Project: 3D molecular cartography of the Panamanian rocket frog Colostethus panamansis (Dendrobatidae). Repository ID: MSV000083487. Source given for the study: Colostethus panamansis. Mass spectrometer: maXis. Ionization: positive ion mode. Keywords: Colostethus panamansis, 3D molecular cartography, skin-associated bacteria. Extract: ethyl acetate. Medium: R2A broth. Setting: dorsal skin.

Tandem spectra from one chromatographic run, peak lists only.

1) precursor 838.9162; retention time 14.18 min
158.9875/11,226.9852/100,227.9897/3,294.9846/14,362.9812/54,363.9823/3
430.9786/34,498.9801/12,566.9744/5,634.9774/2

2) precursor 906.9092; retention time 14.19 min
158.9874/4,226.9856/100,227.9898/3,294.9834/14,362.9840/44,363.9864/2
430.9791/45,498.9782/13,566.9723/9,634.9734/5

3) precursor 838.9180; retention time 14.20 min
158.9886/11,226.9863/100,227.9894/4,294.9854/7,362.9827/35,430.9798/28
431.9805/2,498.9785/5,566.9748/6

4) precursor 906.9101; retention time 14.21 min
158.9890/10,226.9868/100,227.9955/5,294.9862/11,362.9817/59,363.9857/4
430.9807/60,431.9717/2,432.9971/3,498.9768/18,566.9792/15,634.9762/5
702.9703/5,770.9854/3

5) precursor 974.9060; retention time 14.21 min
158.9859/11,226.9839/100,227.9885/5,242.9595/3,294.9824/17,362.9789/56
363.9801/3,364.9907/3,430.9774/76,431.9749/6,432.9883/4,498.9763/22
499.9873/4,566.9730/27,567.9846/2,634.9663/9,635.9713/2,702.9767/7
770.9635/2,774.6002/3,838.9610/4

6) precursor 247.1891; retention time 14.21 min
107.0767/14,108.0790/3,109.8519/4,122.1023/6,124.1053/100,125.1140/10
148.1084/14,150.1157/4,160.1152/5,163.1554/4,165.1386/6,185.1177/3
188.1174/4,188.1412/10,189.1305/5,189.1640/4,205.1376/4,213.0314/10
219.2419/4,245.2247/4

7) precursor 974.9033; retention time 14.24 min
140.0900/8,158.9847/7,159.0885/6,164.9425/5,200.9893/10,226.9852/100
232.9363/5,292.0344/6,294.9805/10,297.0402/5,298.0739/6,354.9951/5
362.9806/55,367.1047/6,371.2303/6,402.0826/6,403.3287/7,430.9808/76
431.9900/7,473.9492/7,498.9805/43,527.0573/6,565.0519/7,566.9838/25
569.0341/6,590.3785/5,634.9728/11,692.9501/6,709.2521/6,711.0115/5
748.6053/7,762.6069/6,788.6442/5,820.6137/6,910.1990/5,952.0891/5

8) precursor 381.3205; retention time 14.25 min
112.0921/15,126.1092/30,157.1584/5,164.1316/3,165.1032/3,166.1078/3
167.1109/3,176.0962/5,178.1119/11,179.1184/3,179.1493/3,180.1279/19
199.1546/2,206.1084/4,206.1495/10,208.1268/4,217.1577/3,225.1944/20
234.1484/49,235.1505/9,236.1666/14,263.1806/9,263.2169/11,265.1920/4
279.2119/22,280.2167/3,291.2156/92,292.2128/12,293.2310/9,306.2654/5
320.2423/10,322.2576/10,336.2775/100,337.2831/23,338.2874/3,354.2418/2

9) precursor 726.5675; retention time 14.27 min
95.1005/10,97.1187/6,109.1160/6,120.9859/30,121.1261/5,128.9797/5
129.0795/6,158.9887/7,164.0331/100,182.0437/9,226.9845/6,239.2710/8
251.2744/7,283.1570/5,294.3224/9,341.0614/7,350.1621/6,350.7162/6
415.2945/12,427.2777/10,428.2878/6,433.3065/10,434.2892/6,475.0728/7
523.1194/6,523.2125/6,563.5889/55,564.5972/22,565.6005/12,585.5768/66
586.5757/34,587.5764/8,589.6105/52,603.5991/6,683.5740/35,684.5688/20

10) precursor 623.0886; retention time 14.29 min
245.9802/5,247.9752/7,269.9743/4,289.9893/5,290.9754/5,332.0054/13
352.0103/5,354.0059/4,372.0289/4,392.0365/4,394.0313/24,414.0391/14
416.0353/10,456.0561/19,458.0579/5,476.0598/16,478.0619/36,479.0559/4
480.0770/4,540.0869/100,541.0894/16,558.1038/31

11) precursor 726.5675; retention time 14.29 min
94.9593/10,95.1034/7,109.1142/16,120.9844/49,151.0724/7,152.0811/8
164.0310/69,165.0365/11,203.1554/7,221.2682/6,230.0855/8,251.0740/11
265.2926/16,279.1012/8,308.2366/8,311.0942/8,387.1849/8,394.1547/9
413.0775/7,420.0770/7,427.2926/8,450.2245/8,458.2370/7,561.5818/7
563.5900/50,564.5842/29,565.5905/13,582.9594/8,585.5738/48,586.5805/27
589.6096/100,612.2724/7,683.5709/38,684.5685/16,685.5461/14,722.4288/7

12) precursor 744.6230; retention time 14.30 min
97.1134/3,111.1353/3,112.1372/3,137.1521/3,164.0340/3,185.1154/2
197.1101/3,199.0846/2,205.0661/3,226.9804/2,233.2606/3,265.2955/3
279.3033/3,282.3270/3,294.3227/5,310.1354/3,322.3659/4,324.0257/3
326.3197/3,397.0768/2,446.0623/3,462.1513/3,474.0701/2,484.4717/3
494.2203/3,562.3035/3,577.5884/3,599.5875/4,600.5975/6,603.6282/100
604.5456/3,604.6255/34,605.6315/12,605.9429/2,623.4697/2,741.6600/3

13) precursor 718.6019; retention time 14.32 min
95.0932/4,109.1177/8,111.1326/5,113.1132/4,123.0756/3,135.1347/5
163.1809/9,179.1590/4,181.0110/3,239.2729/4,247.2762/10,256.0627/4
265.2929/18,265.9849/3,267.1693/3,280.3172/4,282.3249/4,295.3293/3
308.3471/19,313.1402/6,313.3238/8,324.0478/3,337.7505/4,339.3389/12
355.0052/4,385.2348/3,436.3287/3,438.1287/3,499.2227/3,575.5880/27
576.5898/6,577.6061/100,578.6055/55,579.6164/19,605.9405/4,681.1695/3

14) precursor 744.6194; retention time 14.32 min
99.0973/3,107.1031/3,113.1082/3,119.1320/3,121.1176/5,123.1357/6
135.1387/3,140.9223/3,149.1569/3,158.0546/3,164.0343/3,183.1933/5
194.1421/3,216.0993/3,233.2662/4,251.0639/3,265.2983/4,267.1612/3
279.1337/3,325.3238/6,339.3399/6,354.3799/3,371.7910/3,413.3192/3
435.7538/3,461.2585/3,498.4565/4,519.1453/4,578.6249/3,603.6270/100
604.6278/51,605.6278/12,699.3248/3,730.4465/3,741.6308/7,742.6255/3

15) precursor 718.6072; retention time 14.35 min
95.0987/7,96.1046/5,111.0905/5,111.1358/5,120.0806/5,122.1258/5
123.0611/6,123.1341/8,125.1521/6,149.1527/7,165.1911/5,207.0822/5
221.2656/4,239.2723/10,265.2949/11,308.3390/6,309.3428/9,310.3706/5
313.1842/5,313.3301/9,338.0712/5,339.3420/8,415.3117/5,483.2149/5
537.1630/5,575.5897/43,576.5561/6,576.5983/15,577.6063/100,577.8077/4
578.6071/46,579.6039/8,579.7489/5,591.2632/5,602.2224/5,653.3575/5

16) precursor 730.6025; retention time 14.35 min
95.1006/6,119.1353/5,120.9884/6,121.1165/6,123.1364/6,135.1348/13
164.0316/14,167.1009/5,184.1012/7,195.0397/5,213.0555/5,220.1032/5
221.1680/7,247.2741/6,255.9646/6,258.1815/5,265.2883/23,267.1745/6
314.0569/5,339.3362/8,364.2501/6,416.1129/5,464.9774/6,470.2329/5
470.3235/6,486.2911/8,501.9999/6,511.1857/5,564.6133/6,589.6087/100
590.6053/17,591.6096/15,592.6198/6,728.0755/6,728.3326/7,728.6281/6

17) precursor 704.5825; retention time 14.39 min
95.0971/7,96.1085/4,97.1148/11,109.1165/3,111.1342/3,119.1355/3
121.1137/3,123.1388/4,135.1364/7,137.1497/5,142.9719/3,149.1523/7
216.0296/3,239.2677/6,251.2872/6,253.2789/3,266.7023/3,282.3187/5
294.3262/8,296.3251/3,326.3250/3,347.2635/3,377.1906/3,439.2246/3
488.0261/4,496.9883/3,502.0777/3,502.1682/3,531.3666/3,561.5807/4
563.5892/100,564.5417/3,564.5992/38,565.5959/12,610.4321/3,696.0867/3

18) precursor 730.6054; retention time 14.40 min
98.1182/10,109.1195/7,125.1420/6,133.9920/6,148.9877/6,185.0273/7
199.0492/6,219.9132/7,233.2778/6,247.2883/6,265.2896/6,280.1173/6
298.0146/8,317.1626/8,325.3127/6,326.3222/6,356.1917/7,381.7743/8
398.0209/7,400.3105/6,475.9209/6,484.0431/6,524.5897/7,527.9695/6
543.2128/6,554.1032/6,564.5920/6,589.6062/100,590.6129/43,591.6147/12
611.2532/7,621.2314/6,641.0959/7,653.9412/7,715.0844/8,727.6066/6

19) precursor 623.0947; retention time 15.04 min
269.9848/5,289.9915/7,290.9699/4,332.0063/11,352.0158/10,353.0068/5
354.0142/5,374.0200/6,394.0342/21,412.0459/5,414.0390/18,416.0377/15
456.0591/20,458.0517/8,476.0725/24,478.0678/41,479.0648/7,540.0934/100
541.0986/16,558.1054/29

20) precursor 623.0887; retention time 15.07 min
247.9679/4,269.9794/4,289.9864/7,291.9844/4,309.9987/4,330.0068/4
332.0049/12,352.0155/8,354.0094/5,374.0201/4,394.0320/27,414.0402/13
416.0378/16,417.0225/4,456.0589/20,458.0594/5,476.0674/18,478.0633/36
479.0590/6,540.0893/100,541.0914/11,558.1024/35

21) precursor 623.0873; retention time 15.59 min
126.0094/5,247.9739/5,267.9789/4,269.9771/5,274.9716/4,287.9950/5
289.9875/9,290.9723/6,291.9818/7,311.9962/5,330.0076/5,332.0061/15
334.0016/5,350.0178/4,352.0136/14,354.0100/5,374.0235/7,392.0351/5
394.0310/30,396.0263/6,414.0406/17,416.0374/17,417.0260/4,456.0576/23
458.0528/7,476.0660/27,478.0617/46,479.0598/6,496.0739/4,540.0883/100
541.0901/14,558.1032/37,559.1049/5

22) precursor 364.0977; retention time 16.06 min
131.1009/8,135.0495/12,150.1001/6,152.0786/100,153.0656/11,153.0878/11
158.0842/6,160.0922/7,164.0917/8,166.1106/6,187.9449/6,196.1192/6
198.9191/6,212.8672/5,238.0726/6,249.1517/5,251.0888/5,252.9442/5
276.9532/5,278.0521/6,278.1109/8,279.0598/5,285.9237/6,294.7803/6
296.1030/7,298.8994/8,299.1473/6,304.8351/5,314.0519/6,355.1514/5

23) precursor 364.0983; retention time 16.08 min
97.0398/6,116.0840/4,135.0473/6,136.0509/5,136.0772/3,136.0957/3
137.1499/3,143.0500/3,151.0945/4,152.0797/100,153.0577/10,153.0804/17
164.0041/3,165.1178/5,172.0861/3,174.0343/4,215.1517/5,231.0818/4
243.1012/3,244.8978/4,255.1368/3,269.0389/3,269.9026/4,277.1639/3
279.0949/5,292.9429/4,305.0978/3,315.1006/3,318.1871/4,339.1281/4

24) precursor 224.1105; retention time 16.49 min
96.0593/11,103.0698/22,105.0837/13,115.0718/8,117.0747/27,119.0895/9
121.1027/7,130.0806/13,130.1092/7,131.0910/11,132.1015/100,133.0986/12
166.0379/5,177.1073/7,178.1143/34,185.0373/7,202.9954/6,204.9740/11
209.0052/9

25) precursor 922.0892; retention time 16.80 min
152.0761/92,212.1744/54,313.1007/44,426.0717/44,468.8585/100,489.0083/62
534.8892/57,543.7509/47,556.7958/62,574.2244/54,596.2753/47,622.1193/92
639.9542/49,657.8005/47,689.8809/53,768.2663/57

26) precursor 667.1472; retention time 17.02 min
157.0583/4,202.1472/5,205.0632/6,209.0877/6,274.9488/4,284.0520/5
315.0105/4,323.1784/5,334.0054/5,376.9237/6,471.9119/5,477.8701/6
488.9366/4,492.7730/5,540.1083/10,541.1011/4,622.1196/100,623.0761/5
623.1157/16

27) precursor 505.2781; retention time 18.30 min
105.1186/5,110.0877/8,112.1280/6,113.0813/5,127.0728/6,129.1221/9
131.0885/6,134.0611/9,135.1349/5,137.0434/39,138.0518/5,148.0662/5
152.0681/5,152.0881/6,169.1401/5,171.1115/5,205.1095/8,215.2161/8
216.1817/5,220.1308/100,221.1293/6,233.2274/6,245.1164/9,245.2344/6
271.2077/6,296.1432/11,334.2332/5,351.2610/16,352.2372/6,369.2678/22
372.7769/5,388.2629/6,401.2005/28,402.2068/6,487.2899/27,488.2987/21

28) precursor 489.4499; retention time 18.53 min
97.0778/8,100.0831/9,109.1104/7,111.1059/8,118.0508/6,142.9560/6
147.0648/6,152.0819/5,153.0867/6,164.9509/7,173.0846/7,180.9787/5
193.9968/6,209.0860/5,228.0488/8,232.9796/7,247.1469/6,253.0538/5
253.1719/6,254.1426/6,261.1609/6,263.1284/6,265.2041/6,269.1805/6
298.1896/6,306.1389/6,320.0490/5,371.3465/5,398.2640/5,426.4048/6
442.2866/5,444.4199/100,445.4176/17,446.4151/14,447.4283/7,449.2394/5

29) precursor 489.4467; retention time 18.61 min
118.0825/7,121.0443/6,142.9610/15,170.0821/9,173.0716/7,173.1048/6
185.1580/7,188.0920/9,201.1596/7,202.9950/6,209.1033/10,213.2083/8
227.0893/5,228.1704/7,249.1524/5,252.1607/7,254.0818/7,261.1546/6
274.1053/7,291.1788/7,329.2209/7,336.3134/8,337.0965/7,342.1767/8
345.2469/6,374.3074/7,377.1960/6,430.2485/6,444.4246/100,445.3481/7
445.4235/28,446.4213/21,447.4231/11,471.4811/5,487.4692/8

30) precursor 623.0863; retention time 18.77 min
267.9815/5,269.9789/5,287.9900/4,289.9872/7,291.9838/4,332.0062/15
333.9990/4,352.0151/8,354.0118/4,392.0368/5,394.0307/23,396.0216/5
414.0393/15,416.0397/17,417.0264/4,456.0590/22,458.0551/6,476.0685/26
478.0634/40,540.0892/100,541.0928/14,558.1011/31,559.1050/4

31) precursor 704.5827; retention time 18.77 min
95.1005/8,111.1333/4,121.1193/4,137.1557/6,149.1568/6,151.1740/4
159.1238/4,163.1726/5,164.9492/5,233.2692/6,239.2683/14,240.2793/7
251.1533/6,251.2657/5,282.3252/6,283.3192/4,294.3289/6,297.0156/4
298.3327/4,313.3225/5,325.3300/4,338.0862/4,371.1055/4,396.2105/4
402.2627/5,455.3680/4,467.4032/4,561.5920/4,562.5768/4,563.5909/100
564.5977/34,564.7288/5,565.6136/9,615.3215/4,662.4025/4,671.5167/4

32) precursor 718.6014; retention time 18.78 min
97.0396/6,107.0828/5,111.0963/5,164.9453/10,171.1527/6,223.1365/7
241.2791/7,265.1891/7,270.1823/5,271.1505/6,282.3179/6,284.9076/6
290.9024/6,321.2276/6,327.1254/6,343.0889/5,370.2908/6,390.2333/8
394.8360/6,424.2989/6,439.2438/6,446.2631/6,480.1869/7,515.3011/6
536.7919/7,575.5839/21,576.6029/10,577.6080/100,577.7005/6,578.6113/26
579.5561/7,579.6045/7,583.2081/8,586.2422/7,622.1248/5,646.0015/6

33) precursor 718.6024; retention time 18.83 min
113.0885/5,121.1220/5,123.1329/6,166.0086/5,187.1021/4,205.1118/5
233.1805/6,237.2573/4,240.2803/5,241.0496/4,265.2944/6,266.2849/4
280.0647/4,280.3152/5,293.2422/5,295.0237/4,308.2108/5,308.3493/8
320.1355/6,333.1951/4,339.3398/10,340.3542/4,360.2480/4,389.3546/4
436.7550/4,469.2708/4,507.2566/4,536.2859/5,574.4449/4,575.5914/15
576.6143/5,577.6113/100,578.6154/38,579.6144/9,613.2334/4,623.5040/4

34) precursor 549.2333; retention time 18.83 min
120.9295/21,136.9245/21,148.0715/55,162.9800/13,164.0687/48,164.9426/16
165.0711/15,229.0667/14,230.0702/12,231.0645/27,233.0682/20,249.0844/22
255.9927/22,277.9749/38,278.9778/24,279.9875/44,280.9838/33,281.9877/100
282.9877/22,283.9914/53,295.9918/27,296.9897/26,297.9885/34,298.9913/14
299.9833/38,322.9732/13,323.9654/34,324.9861/12,325.9730/47,341.9832/27
343.9885/27,345.2100/12,392.1236/15,393.1101/17,505.2797/20,506.2774/20

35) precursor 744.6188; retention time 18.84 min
111.0946/7,113.0787/7,123.1182/5,125.0723/5,137.0411/7,149.0656/5
178.1233/6,193.1268/7,247.1403/7,279.3139/14,280.1080/5,286.1848/6
311.1508/6,313.2104/5,325.3275/6,327.1885/6,344.2293/5,365.1897/6
396.3373/6,397.0771/5,397.2481/7,432.0593/5,441.1930/5,455.0734/5
456.0620/7,462.0416/7,487.1521/6,496.1807/5,522.3948/6,549.2847/6
577.1464/5,603.6310/100,604.6327/44,605.6329/24,622.7520/7,700.3632/8

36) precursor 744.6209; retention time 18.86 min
95.1005/6,97.1183/6,118.1073/8,121.1209/6,135.1199/5,149.1563/5
152.1784/5,153.1130/5,164.1414/5,165.0732/6,182.0058/6,229.0810/5
233.2619/14,237.1184/4,249.2201/5,251.1209/6,265.2940/7,283.0446/5
286.0558/5,289.1528/5,304.0708/5,354.1872/6,372.1928/5,396.2662/5
424.1618/4,430.0766/4,441.1904/6,478.0881/4,495.3260/6,550.5457/4
582.3190/4,602.4811/5,603.6261/100,604.6274/52,605.6357/5,606.6503/5

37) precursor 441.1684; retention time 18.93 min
115.0931/8,127.0998/5,133.0490/4,138.1219/4,157.1221/8,159.0278/19
160.0352/4,169.1210/56,170.1199/5,179.0781/6,180.1376/5,204.0834/4
210.0206/5,220.1377/4,221.1510/4,237.1800/9,245.1507/8,250.1097/5
251.1436/5,253.1439/4,259.1481/7,260.1275/24,271.0214/4,290.1324/4
295.2139/8,295.2592/4,299.1575/4,303.1422/5,305.1577/100,306.1599/24
310.2523/4,323.1195/6,326.0928/4,380.1655/4,382.2917/4

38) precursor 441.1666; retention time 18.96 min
151.1084/4,153.1862/4,159.0270/3,160.0286/4,160.1465/4,166.9417/3
169.1199/27,171.1236/3,177.0269/3,179.1102/3,181.0771/5,222.1244/4
241.0954/3,247.1155/5,260.1302/27,261.1261/3,262.1315/3,264.1357/3
273.0868/3,287.1500/4,288.1223/3,293.2136/3,295.1347/5,305.1042/4
305.1594/100,305.2105/3,306.1630/14,307.1642/3,319.2659/4,330.0802/3
339.2698/3,360.9191/5,380.3631/3,381.3368/3,398.2111/3,398.2975/3

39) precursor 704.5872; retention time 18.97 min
95.1030/7,110.1226/2,121.1171/3,123.1318/3,140.1354/2,149.1566/2
151.1814/2,171.1962/2,194.1558/2,233.2643/4,239.2743/11,251.1682/3
251.2689/4,280.3058/2,282.3219/6,294.3257/6,305.1558/3,313.3218/3
324.1040/2,552.2922/2,563.5906/100,564.5936/35,565.6006/9

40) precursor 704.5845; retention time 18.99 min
95.0994/4,100.0899/3,107.1000/3,109.1154/6,111.1336/4,123.1299/3
126.0407/2,135.1357/6,149.1551/4,163.1797/3,177.1893/3,188.1625/2
222.2642/2,234.2668/2,239.2734/6,240.2797/4,282.3165/3,287.0803/2
294.3226/3,297.1762/2,305.1603/4,306.1445/2,311.3077/2,313.3223/5
325.3232/6,326.3254/3,369.2872/2,441.1840/3,441.3416/2,454.3599/2
561.5799/4,562.5716/3,563.5916/100,564.5915/56,565.5964/11
